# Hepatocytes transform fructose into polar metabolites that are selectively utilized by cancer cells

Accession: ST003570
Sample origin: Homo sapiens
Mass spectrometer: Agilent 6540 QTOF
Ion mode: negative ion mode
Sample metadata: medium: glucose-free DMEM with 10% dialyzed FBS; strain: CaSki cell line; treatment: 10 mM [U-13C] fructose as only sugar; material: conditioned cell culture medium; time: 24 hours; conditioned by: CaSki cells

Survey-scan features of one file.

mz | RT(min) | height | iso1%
384.057 | 9.72 | 1.8e4 | 23
381.047 | 9.72 | 9.9e3 | 29
560.880 | 9.74 | 5.0e3 | -
149.040 | 9.74 | 3.6e3 | -
759.187 | 9.81 | 3.5e3 | 45
177.040 | 9.82 | 2.1e3 | -
178.038 | 9.84 | 7.0e3 | 16
181.047 | 9.84 | 3.9e3 | -
175.027 | 9.86 | 6.0e3 | -
138.988 | 9.86 | 2.2e3 | -
88.989 | 9.92 | 5.4e3 | -
238.982 | 9.94 | 4.1e3 | -
103.005 | 9.96 | 5.1e3 | -
174.043 | 9.97 | 1.7e4 | -
117.020 | 9.99 | 9.9e3 | 17
166.017 | 9.99 | 3.0e3 | -
174.090 | 10.04 | 1.6e4 | 13
562.878 | 10.09 | 2.5e3 | -
145.016 | 10.17 | 4.0e5 | 15
101.025 | 10.17 | 5.2e4 | -
148.026 | 10.17 | 3.9e4 | -
149.030 | 10.17 | 2.4e4 | -
102.029 | 10.17 | 1.5e4 | -
150.030 | 10.17 | 1.0e4 | -
103.034 | 10.17 | 9.3e3 | -
344.983 | 10.19 | 4.6e3 | 24
104.036 | 10.19 | 4.6e3 | -
244.989 | 10.21 | 4.1e3 | -
239.017 | 10.24 | 1.1e4 | 15
230.997 | 10.29 | 2.7e3 | -
481.110 | 10.34 | 4.5e3 | 25
216.984 | 10.39 | 3.3e3 | -
272.939 | 10.41 | 3.4e3 | -
333.063 | 10.52 | 1.2e4 | 13
234.927 | 10.52 | 2.0e3 | -
116.977 | 10.54 | 2.7e3 | -
336.072 | 10.54 | 2.0e3 | -
179.058 | 10.59 | 6.0e3 | -
236.991 | 10.61 | 2.6e3 | 22
136.026 | 10.62 | 9.0e3 | -
